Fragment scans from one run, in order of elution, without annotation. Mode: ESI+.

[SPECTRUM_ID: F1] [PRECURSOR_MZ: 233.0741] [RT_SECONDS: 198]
mass/charge,Height
152.9327,69
200.9476,77
217.0789,48
218.0929,100
224.9524,64
//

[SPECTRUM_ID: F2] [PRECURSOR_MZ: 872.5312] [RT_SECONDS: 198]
mass/charge,Height
89.0561,2
133.0853,9
133.1298,3
175.0936,5
177.1102,15
178.1175,2
195.0927,2
221.1393,2
239.1434,2
265.1609,2
271.0862,2
411.1762,2
428.1703,2
444.7709,1
467.9009,2
467.9749,2
571.1226,1
618.8844,2
618.9360,2
667.9971,3
760.9791,2
771.4008,3
808.6569,2
855.5076,4
856.5116,3
857.5322,2
870.7610,3
872.5433,100
//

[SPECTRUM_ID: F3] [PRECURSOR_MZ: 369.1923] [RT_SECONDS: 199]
mass/charge,Height
103.0752,100
104.0770,41
113.0618,21
133.0843,66
134.0880,17
147.1031,36
177.1101,22
185.9470,22
191.1241,28
217.1206,21
237.1168,31
239.1320,31
257.1629,22
278.1047,16
283.1745,35
310.9848,16
330.0375,17
347.1582,16
347.9028,20
351.1924,22
352.9471,18
358.2001,31
358.7072,46
359.2132,21
366.6918,96
//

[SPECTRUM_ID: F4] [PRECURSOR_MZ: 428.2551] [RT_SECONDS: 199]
mass/charge,Height
87.0413,17
89.0587,63
89.0989,17
133.0861,100
149.0444,17
155.1102,23
168.1098,30
168.1381,14
174.0578,16
177.1106,79
195.1329,23
211.0617,18
221.1099,15
239.1428,22
262.9205,15
274.1375,14
292.9033,16
307.1505,16
334.8561,19
338.9157,18
339.2232,16
344.1417,15
371.8958,16
378.1866,20
397.2420,22
405.7458,20
415.2356,22
423.2646,16
//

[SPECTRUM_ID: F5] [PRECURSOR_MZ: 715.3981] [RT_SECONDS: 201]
mass/charge,Height
182.0778,9
261.1293,2
314.8375,9
349.1133,3
429.0866,11
452.5535,5
480.9256,10
492.2537,6
522.8216,8
533.7972,13
574.2881,8
582.0670,9
654.9146,5
659.2836,14
661.1957,9
662.7754,11
670.3181,6
688.9881,5
713.3740,3
713.4384,8
713.4747,6
715.4050,100
//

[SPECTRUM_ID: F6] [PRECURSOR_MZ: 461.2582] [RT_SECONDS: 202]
mass/charge,Height
89.0588,53
131.0678,9
133.0853,100
134.0922,7
144.0789,5
155.1022,4
156.0999,10
166.0893,5
166.1057,5
175.1068,7
177.1122,37
178.1129,8
188.1009,6
205.1488,5
210.1142,8
211.1147,4
217.1057,4
221.1433,10
239.1476,10
254.1428,11
265.1681,5
283.1761,7
287.1797,6
349.1823,7
393.2094,7
427.2672,4
432.2943,4
461.2586,5
//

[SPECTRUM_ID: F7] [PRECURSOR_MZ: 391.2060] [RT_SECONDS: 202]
mass/charge,Height
89.0570,2
103.0751,6
133.0831,5
147.1025,2
166.0797,2
167.0913,2
177.1072,2
188.1098,3
195.1171,2
205.0926,2
233.0686,2
239.1360,2
255.1521,1
261.1422,1
265.1622,2
273.1224,1
298.1992,1
317.8612,2
331.1717,2
354.8835,1
366.1825,1
370.8922,1
380.2198,2
380.7107,2
388.7046,7
389.2032,8
389.7050,4
391.2104,100
//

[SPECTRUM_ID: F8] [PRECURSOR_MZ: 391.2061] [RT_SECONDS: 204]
mass/charge,Height
89.0587,25
147.1017,9
149.0267,15
213.1053,8
215.9441,10
216.0860,5
247.8935,15
251.1484,10
251.9140,16
284.1702,13
300.9093,16
310.3134,13
329.9265,9
331.0349,13
335.8603,8
353.8687,9
354.8830,9
368.8735,19
370.8816,10
373.0321,15
382.8755,12
389.2428,16
391.2094,100
//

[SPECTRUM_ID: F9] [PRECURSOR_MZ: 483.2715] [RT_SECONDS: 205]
mass/charge,Height
87.0439,11
89.0639,28
133.0862,100
144.0749,9
163.0791,9
166.0886,24
177.1098,71
178.1190,12
188.1025,17
195.1513,12
207.0526,9
219.1252,8
221.1406,22
232.1227,16
243.1516,10
254.1464,11
257.8761,9
261.1286,12
311.0813,12
327.2068,8
339.9294,9
391.1766,8
392.8279,10
406.2996,9
463.2582,10
464.8635,16
472.2933,12
481.2661,8
//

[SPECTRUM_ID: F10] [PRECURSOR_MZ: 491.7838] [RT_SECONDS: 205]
mass/charge,Height
87.0465,6
89.0597,41
124.0817,5
131.0697,11
133.0850,100
144.0806,11
175.0939,5
177.1109,49
193.1066,7
199.1190,6
210.1149,5
219.1167,5
221.1362,20
232.1246,6
239.1517,9
241.0782,5
243.1561,6
262.1265,10
276.1554,7
283.1724,14
284.1452,6
327.1984,9
333.0598,6
353.2136,11
355.0772,5
483.2756,17
483.7824,8
484.2740,8
//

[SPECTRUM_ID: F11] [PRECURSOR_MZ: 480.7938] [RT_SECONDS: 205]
mass/charge,Height
87.0450,46
89.0619,44
133.0867,26
146.0782,25
173.0741,46
177.1121,100
277.0891,35
283.1106,34
283.1675,32
311.1631,25
322.0994,47
337.0829,27
374.8255,37
375.8099,55
377.1722,34
389.8206,31
394.8841,27
407.8190,27
412.8186,37
421.2064,37
421.7427,38
456.1980,29
457.2062,26
462.5604,28
464.5653,58
464.8768,46
472.2839,26
479.2776,40
//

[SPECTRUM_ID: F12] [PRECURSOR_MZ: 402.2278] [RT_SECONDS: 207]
mass/charge,Height
89.0598,48
91.0735,18
95.0472,33
103.0734,37
103.0928,24
124.0771,33
133.0849,91
157.0867,18
177.1123,100
191.1196,18
195.1096,27
199.0983,17
207.0542,17
221.1320,16
254.1710,19
255.8752,28
282.0912,16
309.1883,39
327.2069,22
343.8770,23
356.9307,19
374.2247,22
375.1089,16
386.8796,20
//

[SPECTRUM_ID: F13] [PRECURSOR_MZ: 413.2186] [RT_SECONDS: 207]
mass/charge,Height
89.0802,62
103.0753,72
149.0402,53
177.1099,43
183.0715,68
185.1135,50
195.1095,63
207.1523,34
217.1231,63
219.0911,36
221.1382,70
230.1211,52
233.8961,66
290.8440,54
313.0364,48
315.8217,100
328.1718,64
331.2066,51
334.8687,59
336.9030,47
349.1283,40
389.2577,33
392.1235,62
397.8740,31
403.2360,58
410.7278,67
411.0185,35
411.2755,32
//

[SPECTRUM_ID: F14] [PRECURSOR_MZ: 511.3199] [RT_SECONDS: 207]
mass/charge,Height
89.0597,35
95.0166,8
133.0848,100
144.0705,9
175.0934,11
177.1094,32
189.0424,18
201.0719,8
210.1116,12
221.1351,20
232.1350,8
233.0703,13
240.1050,8
262.1192,8
349.1685,10
392.4471,8
439.7401,10
452.9241,10
479.2477,8
494.3008,14
498.4982,9
502.8145,8
503.3256,15
505.2839,23
505.7885,13
507.5042,39
507.9974,13
508.2569,9
//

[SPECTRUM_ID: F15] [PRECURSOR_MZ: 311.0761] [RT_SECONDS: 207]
mass/charge,Height
100.1206,1
108.0422,1
127.0451,1
154.0634,1
155.0683,3
156.0116,6
156.0763,10
173.0632,1
203.9123,1
218.0258,2
218.1665,1
231.0790,1
242.9679,1
245.1051,1
250.9137,1
262.9102,1
265.1207,1
269.9117,1
275.1707,1
293.1189,1
294.2088,1
294.9210,1
295.1775,1
299.8986,1
301.0942,1
301.8922,1
309.1244,1
311.0802,100
//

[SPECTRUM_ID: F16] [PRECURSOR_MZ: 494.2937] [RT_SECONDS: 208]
mass/charge,Height
89.0597,33
111.0444,34
133.0880,100
147.0490,49
158.1172,36
161.1247,26
177.1108,35
191.0665,28
205.9138,35
210.0837,28
219.1218,50
230.0088,26
245.0960,27
267.8691,29
306.1495,45
321.3434,52
414.1968,28
423.2050,30
435.3573,30
443.6940,35
452.1345,38
456.1220,43
457.8070,36
461.2557,57
472.2434,46
479.2366,42
481.2679,26
492.2387,27
//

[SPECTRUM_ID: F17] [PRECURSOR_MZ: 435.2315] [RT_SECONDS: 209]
mass/charge,Height
89.0589,13
103.0745,9
133.0895,4
144.0717,7
145.0975,5
147.0998,6
161.0090,4
171.0594,5
171.0810,4
177.1041,6
201.0993,4
266.8385,6
287.1588,5
319.1618,4
358.1062,5
389.2061,4
392.8202,4
393.2421,6
401.2605,4
423.8366,5
424.2476,5
424.8174,4
432.1607,6
432.7269,10
432.7663,4
433.2465,4
435.2357,100
//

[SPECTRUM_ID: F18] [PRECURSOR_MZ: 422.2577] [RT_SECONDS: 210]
mass/charge,Height
89.0587,57
90.0633,24
103.0753,64
131.0719,27
133.0879,45
147.1008,100
153.0915,21
157.0549,21
177.1107,40
179.1029,30
188.0989,31
191.1221,21
221.1425,23
222.1369,27
233.0816,32
237.1657,25
283.1699,24
290.8943,22
297.2167,24
326.1530,39
329.8728,23
363.0654,21
385.2309,23
386.8974,34
391.8452,51
393.2213,21
394.2025,22
407.1790,43
//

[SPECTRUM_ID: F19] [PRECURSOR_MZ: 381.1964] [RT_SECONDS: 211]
mass/charge,Height
103.0733,7
166.0873,5
189.0431,5
233.0694,8
277.0929,7
314.1384,5
320.3914,4
379.1971,100
379.2460,5
381.2002,48
//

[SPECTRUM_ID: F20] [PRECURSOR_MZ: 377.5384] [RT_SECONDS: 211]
mass/charge,Height
89.0597,57
90.0614,37
107.0673,32
133.0846,29
134.0828,30
174.0705,42
189.0421,100
196.0799,31
207.0535,53
215.0550,39
227.0969,34
233.0672,36
234.1288,36
251.0783,89
254.0719,30
271.1315,31
277.1015,74
278.1476,31
292.8931,35
312.1171,31
327.1935,30
361.8621,39
367.1029,36
372.2001,32
//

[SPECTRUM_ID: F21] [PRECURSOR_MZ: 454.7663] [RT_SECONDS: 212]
mass/charge,Height
89.0592,100
103.0360,25
103.0759,20
131.0681,30
133.0873,37
137.0480,20
147.0096,21
147.1030,21
151.0406,23
177.1097,77
189.0429,23
191.1282,49
217.0726,20
233.0745,45
239.1436,28
248.9795,34
276.1503,25
298.1707,25
312.1253,26
321.1353,24
370.7349,23
373.3700,24
388.9090,20
402.8617,20
417.9222,23
432.7389,22
446.2652,77
452.3056,39
//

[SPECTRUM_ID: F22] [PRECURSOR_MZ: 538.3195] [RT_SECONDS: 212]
mass/charge,Height
108.0695,27
133.0846,74
134.0894,25
151.0936,35
159.0574,40
177.1117,100
182.0611,34
195.9986,30
221.1345,49
265.1592,46
314.1454,26
393.3174,32
399.8103,38
405.8455,24
406.8539,29
434.6724,22
449.3606,33
457.2152,23
470.8720,24
471.3588,32
475.2444,26
480.7847,24
481.2694,26
502.7927,26
518.9897,23
519.4993,32
529.0072,28
535.3103,25
//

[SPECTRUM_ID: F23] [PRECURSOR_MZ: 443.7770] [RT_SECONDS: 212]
mass/charge,Height
89.0585,100
103.0747,31
107.0985,22
133.0853,84
147.0942,14
150.0795,20
157.0828,17
177.1152,23
232.1257,19
251.0757,13
255.0900,12
271.9247,27
279.0721,22
283.1700,13
284.1818,13
321.1187,16
326.9947,21
348.4326,20
350.1042,15
368.9624,20
401.3176,13
403.0430,16
406.4977,14
411.8290,23
424.7133,13
426.8459,17
432.7759,18
442.2451,15
//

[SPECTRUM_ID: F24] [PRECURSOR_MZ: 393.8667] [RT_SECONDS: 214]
mass/charge,Height
89.0592,65
102.0665,12
111.0748,10
124.0815,22
133.0857,100
134.0920,10
148.0582,10
164.1029,14
168.1060,10
177.1090,49
178.1127,11
188.1042,13
190.0936,14
196.0800,35
199.1247,25
201.1090,16
218.0888,13
219.0790,15
221.1362,16
233.0673,11
234.1218,11
239.1451,12
248.7949,10
251.0906,12
263.1367,11
277.0916,20
373.7077,10
392.1971,13
//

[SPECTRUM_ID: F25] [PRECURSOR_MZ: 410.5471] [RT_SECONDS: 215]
mass/charge,Height
89.0591,13
90.0619,13
111.0678,10
133.0852,59
144.0758,10
175.0925,13
177.1094,33
188.1030,16
207.0525,22
210.1195,11
218.0937,11
232.1245,9
233.0690,19
240.1073,16
247.0644,11
251.0869,12
254.1455,11
277.0992,20
283.1806,19
327.1969,18
357.8887,9
408.8823,100
//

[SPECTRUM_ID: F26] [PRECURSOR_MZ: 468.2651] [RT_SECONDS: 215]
mass/charge,Height
89.0613,50
103.0861,56
133.0823,100
145.0886,49
147.1021,35
189.0397,36
199.0902,50
199.1217,49
203.1374,46
211.9439,33
217.1181,36
229.1610,37
271.3283,43
278.0929,34
299.1402,40
302.8314,43
316.8479,47
328.8366,39
332.1601,46
361.6600,52
363.3051,40
370.8894,52
376.8157,40
412.8346,38
430.8513,49
435.8801,37
449.2345,33
450.9141,49
//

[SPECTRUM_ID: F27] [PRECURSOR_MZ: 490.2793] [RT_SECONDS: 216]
mass/charge,Height
89.0606,55
103.0746,100
104.0775,23
117.0896,12
131.0684,10
133.0856,94
147.1019,47
155.0967,11
157.0865,10
166.0895,10
177.1101,69
178.1110,17
191.1222,16
193.1294,10
211.1278,9
217.1238,12
219.1260,12
221.1343,15
235.1522,9
239.1459,27
265.1614,11
283.1821,8
297.2050,12
298.6776,9
341.2159,10
393.2079,8
428.8383,9
490.2786,21
//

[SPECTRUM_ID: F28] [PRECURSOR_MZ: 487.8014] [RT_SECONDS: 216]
mass/charge,Height
89.0597,46
103.0764,77
108.0732,11
111.0736,10
133.0854,100
147.0999,18
162.0980,12
177.1136,37
191.1281,10
199.1228,11
230.1509,10
261.1609,9
265.1621,18
283.1729,17
297.1948,13
313.8358,11
321.1187,8
327.2036,15
360.8628,11
368.2114,8
371.1020,9
437.2691,8
442.3061,9
448.8756,8
468.8868,9
473.8651,8
484.5925,10
486.2529,10
//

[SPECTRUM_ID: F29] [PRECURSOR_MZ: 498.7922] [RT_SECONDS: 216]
mass/charge,Height
89.0582,100
103.0732,85
133.0845,59
136.9807,30
147.0986,31
148.1083,28
166.0877,34
177.1147,39
177.1415,33
195.1078,31
207.0588,34
217.1185,45
233.0674,45
235.1578,30
239.1390,32
254.1389,54
298.1707,40
309.1860,36
391.3391,37
401.1773,50
441.1461,75
477.9219,38
479.2473,34
482.5738,29
485.2469,30
490.2502,30
490.2876,30
490.7838,71
//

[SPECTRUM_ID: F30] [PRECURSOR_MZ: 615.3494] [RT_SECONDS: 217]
mass/charge,Height
87.0417,13
89.0598,29
117.0884,13
133.0849,100
144.0699,15
175.0927,11
177.1123,74
178.1082,16
221.1362,13
222.1416,12
232.1262,13
254.1431,19
263.1427,11
276.1441,12
277.0900,12
290.8499,13
295.6881,17
375.8098,11
397.2442,18
517.4584,13
518.8004,12
523.2887,13
537.5190,15
559.8044,15
595.3258,19
604.8664,17
612.8726,24
613.3853,18
//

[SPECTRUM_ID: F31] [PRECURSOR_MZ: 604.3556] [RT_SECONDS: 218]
mass/charge,Height
89.0597,56
102.0680,10
117.0884,9
117.1068,8
133.0844,100
159.0990,8
177.1112,60
178.1190,8
203.1302,10
219.1201,17
221.1394,31
222.1290,8
233.9744,9
239.1437,24
240.8732,9
297.1115,10
309.0543,7
309.2109,11
315.1049,11
352.1059,8
402.1796,15
412.9828,10
485.8931,9
494.3012,11
499.8366,7
545.9173,9
560.9467,10
562.0262,12
//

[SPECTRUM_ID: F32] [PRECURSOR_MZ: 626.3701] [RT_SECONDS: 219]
mass/charge,Height
87.0469,13
89.0590,32
117.0881,11
132.0741,7
133.0837,100
134.0892,7
155.0984,8
157.0835,9
161.1202,7
175.0931,15
177.1112,60
199.1241,17
221.1416,20
239.1541,9
265.1654,7
277.0910,8
283.1700,25
287.1769,10
327.2047,9
340.7081,7
441.2651,12
457.4244,7
475.7488,7
485.2957,12
499.4471,7
503.5191,7
608.7619,9
623.8685,7
//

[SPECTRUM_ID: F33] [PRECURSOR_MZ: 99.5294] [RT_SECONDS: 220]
mass/charge,Height
80.9921,100
89.0218,84
//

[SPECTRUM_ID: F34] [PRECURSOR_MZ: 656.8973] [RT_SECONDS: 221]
mass/charge,Height
87.0505,7
107.0698,9
133.0859,40
144.0750,9
171.0643,7
177.1112,22
210.1173,15
221.1317,7
243.1498,6
254.1423,8
276.1600,7
284.1456,9
299.9275,6
302.8928,7
320.1773,6
333.1902,7
342.1920,8
413.1384,7
535.4335,8
567.9930,10
579.3052,7
588.4122,10
593.3411,10
612.6348,6
615.3401,7
643.2781,8
648.3737,8
655.3874,100
//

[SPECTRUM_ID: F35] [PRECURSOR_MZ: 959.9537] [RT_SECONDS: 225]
mass/charge,Height
153.0727,12
303.0388,15
332.1277,14
343.1577,3
376.1123,10
400.0901,11
508.2330,8
549.1365,12
549.2156,16
584.8533,16
614.2541,18
656.2316,13
718.6669,4
748.5046,9
764.6272,7
786.5179,11
800.6256,16
803.0267,14
841.2571,4
868.2706,20
930.7448,9
943.1429,7
956.4454,11
957.9941,10
959.9611,100
//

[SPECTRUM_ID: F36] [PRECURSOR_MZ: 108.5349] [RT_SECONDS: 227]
mass/charge,Height
89.9613,13
98.5116,100
99.5318,85
//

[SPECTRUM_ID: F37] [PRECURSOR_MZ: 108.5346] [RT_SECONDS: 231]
mass/charge,Height
87.0010,22
90.5211,14
93.0572,23
97.5147,39
98.5115,100
99.5300,53
//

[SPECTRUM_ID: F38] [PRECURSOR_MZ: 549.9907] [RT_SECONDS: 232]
mass/charge,Height
89.0592,58
93.0746,4
117.0887,5
131.0710,7
133.0845,100
134.0884,10
155.0969,6
166.0905,4
175.0983,5
177.1118,49
178.1125,6
180.1201,4
188.0976,4
199.1190,6
221.1399,19
239.1455,6
243.1483,9
283.1714,9
415.2540,9
484.9102,4
485.3126,5
//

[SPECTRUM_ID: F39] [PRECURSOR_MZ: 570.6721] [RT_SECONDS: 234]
mass/charge,Height
89.0586,61
90.0619,10
113.0608,14
124.0810,9
133.0844,100
175.0924,10
177.1091,78
181.1297,10
210.1114,9
221.1373,16
243.1432,16
265.1656,24
284.1773,8
291.8476,10
324.1737,11
327.1931,10
331.1636,9
332.0279,9
351.8697,8
353.8654,8
359.9243,10
374.0351,10
404.7104,8
420.2548,8
437.6844,10
456.8181,8
457.4149,8
525.2867,9
//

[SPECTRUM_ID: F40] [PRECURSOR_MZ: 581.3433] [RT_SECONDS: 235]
mass/charge,Height
87.0457,10
88.9848,5
89.0575,9
117.0907,6
131.0687,9
133.0842,10
134.0905,7
177.1099,10
195.1210,4
218.1088,6
239.1407,4
265.1632,4
353.8264,4
362.4232,4
375.1942,5
403.8089,5
420.0602,4
447.8297,4
497.8671,5
526.2943,5
539.8920,4
556.7632,4
561.0316,4
573.3557,4
578.4030,5
578.7079,5
579.8395,5
581.3477,100
//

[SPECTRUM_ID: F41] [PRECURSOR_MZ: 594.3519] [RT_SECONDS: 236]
mass/charge,Height
89.0587,100
102.0655,29
109.0654,23
117.0945,24
133.0859,98
159.0910,23
163.1133,25
177.1128,93
199.1253,42
221.1341,58
243.1507,43
244.0334,22
261.1339,30
263.1339,26
265.1526,32
309.1992,26
341.8979,33
455.0754,26
462.5043,41
473.1228,27
495.0119,30
509.2720,23
528.2888,31
534.1868,31
545.4189,29
561.2643,23
580.9547,22
592.2689,27
//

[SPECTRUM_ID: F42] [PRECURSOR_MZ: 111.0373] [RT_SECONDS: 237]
mass/charge,Height
79.0174,68
88.0220,100
91.0241,45
96.0092,52
97.0255,44
99.0142,10
107.9717,8
109.0386,18
//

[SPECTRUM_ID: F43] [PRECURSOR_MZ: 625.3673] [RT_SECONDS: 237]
mass/charge,Height
89.0628,6
95.0494,3
117.0892,7
131.0758,4
133.0843,29
153.0890,5
164.1023,4
175.0949,5
175.1256,4
177.1112,18
221.1392,8
238.9789,3
239.1486,3
243.9483,3
251.0910,3
254.1419,4
265.1608,3
267.1806,3
285.9477,4
303.1461,3
303.8127,4
317.0887,3
323.1453,3
350.9016,3
594.1443,3
622.0319,8
623.3787,3
625.3763,100
//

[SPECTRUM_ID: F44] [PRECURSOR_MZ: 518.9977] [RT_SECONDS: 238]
mass/charge,Height
177.1076,19
189.0421,21
233.0674,20
238.1802,25
290.8328,19
295.1288,23
361.8688,22
378.7908,21
386.4636,24
394.1333,28
416.4748,20
426.8471,27
447.2031,22
448.4978,25
452.9388,29
461.2749,20
463.9443,27
498.4825,29
500.2719,20
505.0225,22
505.2612,25
505.5288,42
507.5034,100
507.8011,21
509.5072,28
516.5082,20
516.7156,26
517.2263,21
//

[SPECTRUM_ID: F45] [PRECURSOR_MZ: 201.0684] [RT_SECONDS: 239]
mass/charge,Height
107.0503,100
156.1271,83
160.9630,72
182.9696,84
184.9672,77
//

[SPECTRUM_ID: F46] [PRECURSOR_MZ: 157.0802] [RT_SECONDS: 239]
mass/charge,Height
87.0910,10
102.0962,23
119.9573,12
133.9802,26
135.9177,7
142.9823,34
157.0829,100
//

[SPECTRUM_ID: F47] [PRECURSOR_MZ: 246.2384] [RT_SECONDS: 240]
mass/charge,Height
95.0837,3
102.0902,2
106.0871,4
187.7909,1
227.1117,2
228.2356,2
229.9867,2
244.0175,2
246.2411,100
//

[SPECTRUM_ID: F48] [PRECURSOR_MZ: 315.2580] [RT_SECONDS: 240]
mass/charge,Height
95.0844,7
150.0625,8
164.0645,7
212.1995,100
213.2048,9
214.2076,5
252.8701,6
253.0742,7
256.0776,8
298.9178,6
299.8741,7
299.8913,7
313.2085,7
//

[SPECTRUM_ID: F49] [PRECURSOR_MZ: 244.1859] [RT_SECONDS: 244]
mass/charge,Height
226.1788,100
227.1820,13
244.1878,10
//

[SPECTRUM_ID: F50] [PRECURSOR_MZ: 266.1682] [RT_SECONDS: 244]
mass/charge,Height
193.1094,6
194.8519,5
212.9270,17
238.1010,12
246.8889,4
249.9911,2
266.1702,100
//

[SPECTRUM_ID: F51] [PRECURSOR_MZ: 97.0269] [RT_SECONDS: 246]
mass/charge,Height
91.5438,100
//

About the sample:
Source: Homo sapiens
MS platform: maXis
Preparation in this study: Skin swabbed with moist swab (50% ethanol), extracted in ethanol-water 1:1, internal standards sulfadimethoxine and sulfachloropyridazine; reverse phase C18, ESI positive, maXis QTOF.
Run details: material: facial skin swab; extract: ethanol-water 1:1; method: C18 reverse phase, ESI positive, maXis; clinical group: healthy
Study: Shiseido skin samples
